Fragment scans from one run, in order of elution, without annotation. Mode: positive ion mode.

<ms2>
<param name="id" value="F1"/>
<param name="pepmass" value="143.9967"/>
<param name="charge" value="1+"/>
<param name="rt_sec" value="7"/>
<mz_array>84.960 122.019 120.024 102.970 97.008 120.981 102.948</mz_array>
<intensity_array>100 27 23 20 9 5 4</intensity_array>
</ms2>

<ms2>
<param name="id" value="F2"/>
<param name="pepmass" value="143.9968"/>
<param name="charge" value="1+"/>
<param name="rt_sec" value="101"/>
<mz_array>84.960 122.019 120.023 102.970 97.007</mz_array>
<intensity_array>100 27 20 16 9</intensity_array>
</ms2>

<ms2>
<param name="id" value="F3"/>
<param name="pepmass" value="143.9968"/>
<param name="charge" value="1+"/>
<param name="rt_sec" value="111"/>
<mz_array>84.960 122.019 120.024 102.970 97.008 120.981</mz_array>
<intensity_array>100 31 24 16 10 6</intensity_array>
</ms2>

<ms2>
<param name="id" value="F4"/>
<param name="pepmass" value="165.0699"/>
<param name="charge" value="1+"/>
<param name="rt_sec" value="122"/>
<mz_array>165.070 142.967 120.080 123.044 57.024</mz_array>
<intensity_array>100 99 57 8 5</intensity_array>
</ms2>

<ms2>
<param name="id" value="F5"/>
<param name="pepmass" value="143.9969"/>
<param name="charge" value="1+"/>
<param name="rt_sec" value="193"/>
<mz_array>84.960 122.019 120.023 97.008 102.970 121.966 120.980 103.054</mz_array>
<intensity_array>100 64 46 18 16 14 7 6</intensity_array>
</ms2>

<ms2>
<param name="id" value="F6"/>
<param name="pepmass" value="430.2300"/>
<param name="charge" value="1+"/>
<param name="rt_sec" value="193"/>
<mz_array>273.123 86.097 255.112 274.127</mz_array>
<intensity_array>100 18 12 4</intensity_array>
</ms2>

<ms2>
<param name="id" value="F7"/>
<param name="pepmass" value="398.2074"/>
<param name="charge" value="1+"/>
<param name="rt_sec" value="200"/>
<mz_array>398.207 259.109 86.096 163.835 253.269 193.809 310.139 121.896 101.028 77.022 162.847</mz_array>
<intensity_array>100 13 8 6 6 6 6 6 6 5 5</intensity_array>
</ms2>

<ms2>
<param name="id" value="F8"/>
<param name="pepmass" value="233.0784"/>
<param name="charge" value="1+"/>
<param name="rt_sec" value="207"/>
<mz_array>233.079 84.960 187.148 120.081 86.096 133.907 126.878 83.071</mz_array>
<intensity_array>100 12 8 7 6 6 5 5</intensity_array>
</ms2>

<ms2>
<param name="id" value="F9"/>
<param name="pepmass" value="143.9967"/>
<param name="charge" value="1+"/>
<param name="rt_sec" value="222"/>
<mz_array>84.960 122.019 120.024 97.008 102.971 121.966 79.018 88.023</mz_array>
<intensity_array>100 58 44 19 17 16 10 5</intensity_array>
</ms2>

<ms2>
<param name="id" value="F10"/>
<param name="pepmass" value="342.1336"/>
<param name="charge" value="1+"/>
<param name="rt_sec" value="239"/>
<mz_array>319.117 301.107 342.135 231.028 324.124 272.017</mz_array>
<intensity_array>100 38 23 7 7 5</intensity_array>
</ms2>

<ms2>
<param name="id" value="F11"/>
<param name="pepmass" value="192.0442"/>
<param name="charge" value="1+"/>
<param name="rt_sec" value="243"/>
<mz_array>187.039 169.028 56.965 83.976</mz_array>
<intensity_array>100 51 24 5</intensity_array>
</ms2>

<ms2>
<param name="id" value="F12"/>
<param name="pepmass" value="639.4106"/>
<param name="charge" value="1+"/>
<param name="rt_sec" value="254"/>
<mz_array>371.258 232.122 275.127 389.268 439.259 353.247 250.132 414.264 372.262 214.110 396.253 257.117 293.138</mz_array>
<intensity_array>100 48 25 20 19 17 13 11 10 9 7 7 5</intensity_array>
</ms2>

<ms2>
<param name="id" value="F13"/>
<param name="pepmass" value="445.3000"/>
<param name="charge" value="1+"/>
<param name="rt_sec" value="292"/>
<mz_array>445.303 75.027 92.053 279.256</mz_array>
<intensity_array>100 36 10 3</intensity_array>
</ms2>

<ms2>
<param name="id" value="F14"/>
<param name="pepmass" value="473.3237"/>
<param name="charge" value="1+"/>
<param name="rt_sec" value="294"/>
<mz_array>473.324 427.236 409.225 428.238 395.075 383.658 290.126 376.176 210.229</mz_array>
<intensity_array>100 82 37 10 6 6 6 6 5</intensity_array>
</ms2>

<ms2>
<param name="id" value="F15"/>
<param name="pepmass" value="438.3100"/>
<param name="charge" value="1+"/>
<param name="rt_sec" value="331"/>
<mz_array>72.056 298.187 438.305 71.086 211.124 68.988 175.148 62.994 65.054</mz_array>
<intensity_array>100 23 18 11 11 10 9 9 8</intensity_array>
</ms2>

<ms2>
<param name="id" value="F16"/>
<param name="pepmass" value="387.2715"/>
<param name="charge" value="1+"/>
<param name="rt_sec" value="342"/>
<mz_array>387.272 115.037 215.898 76.102 83.013 110.050</mz_array>
<intensity_array>100 45 8 6 6 6</intensity_array>
</ms2>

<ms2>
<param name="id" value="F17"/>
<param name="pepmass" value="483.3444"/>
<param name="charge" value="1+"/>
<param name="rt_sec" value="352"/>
<mz_array>483.344 184.074 104.107 278.288 216.195 385.867 160.880 332.075 238.744 84.928 168.894 65.024</mz_array>
<intensity_array>100 25 5 4 4 3 3 3 3 3 3 3</intensity_array>
</ms2>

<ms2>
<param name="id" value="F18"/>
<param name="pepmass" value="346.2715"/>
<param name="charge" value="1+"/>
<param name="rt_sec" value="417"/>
<mz_array>346.272 345.238</mz_array>
<intensity_array>100 13</intensity_array>
</ms2>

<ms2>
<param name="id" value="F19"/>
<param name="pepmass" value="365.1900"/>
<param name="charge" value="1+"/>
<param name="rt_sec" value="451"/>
<mz_array>301.145 319.157 281.119 283.135 299.130 279.104 302.151 97.129 271.221 56.968</mz_array>
<intensity_array>100 57 27 9 9 8 5 5 5 4</intensity_array>
</ms2>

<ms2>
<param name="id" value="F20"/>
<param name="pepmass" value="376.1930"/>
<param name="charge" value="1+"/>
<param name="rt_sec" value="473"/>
<mz_array>335.166 333.151 336.170 331.134</mz_array>
<intensity_array>100 19 11 6</intensity_array>
</ms2>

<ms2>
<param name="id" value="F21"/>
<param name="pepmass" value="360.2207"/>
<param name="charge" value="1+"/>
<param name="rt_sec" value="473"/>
<mz_array>319.194 337.204 320.196 338.208</mz_array>
<intensity_array>100 83 10 7</intensity_array>
</ms2>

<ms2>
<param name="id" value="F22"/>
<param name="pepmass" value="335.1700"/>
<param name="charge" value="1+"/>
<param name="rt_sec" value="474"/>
<mz_array>335.167 333.151 331.135 72.937 237.058 283.114 55.935 90.948 255.066 319.260 204.839 76.944 126.101 136.986 70.958 56.914</mz_array>
<intensity_array>100 41 12 9 4 3 3 3 3 2 2 2 2 2 2 2</intensity_array>
</ms2>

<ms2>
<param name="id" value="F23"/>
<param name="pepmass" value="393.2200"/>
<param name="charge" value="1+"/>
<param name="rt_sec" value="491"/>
<mz_array>329.178 347.189 307.136 327.160 309.150 330.181 311.163 364.866 196.059</mz_array>
<intensity_array>100 36 12 12 11 7 7 7 5</intensity_array>
</ms2>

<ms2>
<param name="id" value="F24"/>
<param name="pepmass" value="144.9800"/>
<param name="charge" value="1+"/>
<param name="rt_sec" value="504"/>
<mz_array>121.966 62.929 103.955</mz_array>
<intensity_array>100 17 15</intensity_array>
</ms2>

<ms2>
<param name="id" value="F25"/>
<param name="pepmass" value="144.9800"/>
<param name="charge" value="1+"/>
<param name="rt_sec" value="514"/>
<mz_array>121.966 62.929 103.955</mz_array>
<intensity_array>100 21 15</intensity_array>
</ms2>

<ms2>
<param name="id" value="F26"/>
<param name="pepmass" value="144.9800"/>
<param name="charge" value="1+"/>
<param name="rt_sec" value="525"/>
<mz_array>121.966 62.929 103.956</mz_array>
<intensity_array>100 19 13</intensity_array>
</ms2>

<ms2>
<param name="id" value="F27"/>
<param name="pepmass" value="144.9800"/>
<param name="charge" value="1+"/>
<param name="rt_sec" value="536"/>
<mz_array>121.966 62.929 103.955</mz_array>
<intensity_array>100 18 14</intensity_array>
</ms2>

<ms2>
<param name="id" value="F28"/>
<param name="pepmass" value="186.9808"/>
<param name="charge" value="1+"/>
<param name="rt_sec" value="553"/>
<mz_array>122.964 88.022 145.980 120.965 154.954 106.077 63.928 132.978 68.079 62.943</mz_array>
<intensity_array>100 78 27 10 8 6 6 6 5 5</intensity_array>
</ms2>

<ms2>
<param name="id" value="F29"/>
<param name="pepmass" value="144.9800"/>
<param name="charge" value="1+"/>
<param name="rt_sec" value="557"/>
<mz_array>121.966 62.929 103.955 120.965 144.982</mz_array>
<intensity_array>100 21 15 5 5</intensity_array>
</ms2>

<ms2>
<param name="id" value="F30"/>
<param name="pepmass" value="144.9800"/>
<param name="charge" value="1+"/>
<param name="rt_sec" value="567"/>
<mz_array>121.966 62.929 103.956</mz_array>
<intensity_array>100 19 12</intensity_array>
</ms2>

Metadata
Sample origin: Rattus
Instrument: Q Exactive
Preparation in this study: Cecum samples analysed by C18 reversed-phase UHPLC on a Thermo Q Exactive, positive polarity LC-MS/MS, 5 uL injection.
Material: cecum
Method: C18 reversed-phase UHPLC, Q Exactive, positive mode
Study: SEED - Rat Cecum
Accession: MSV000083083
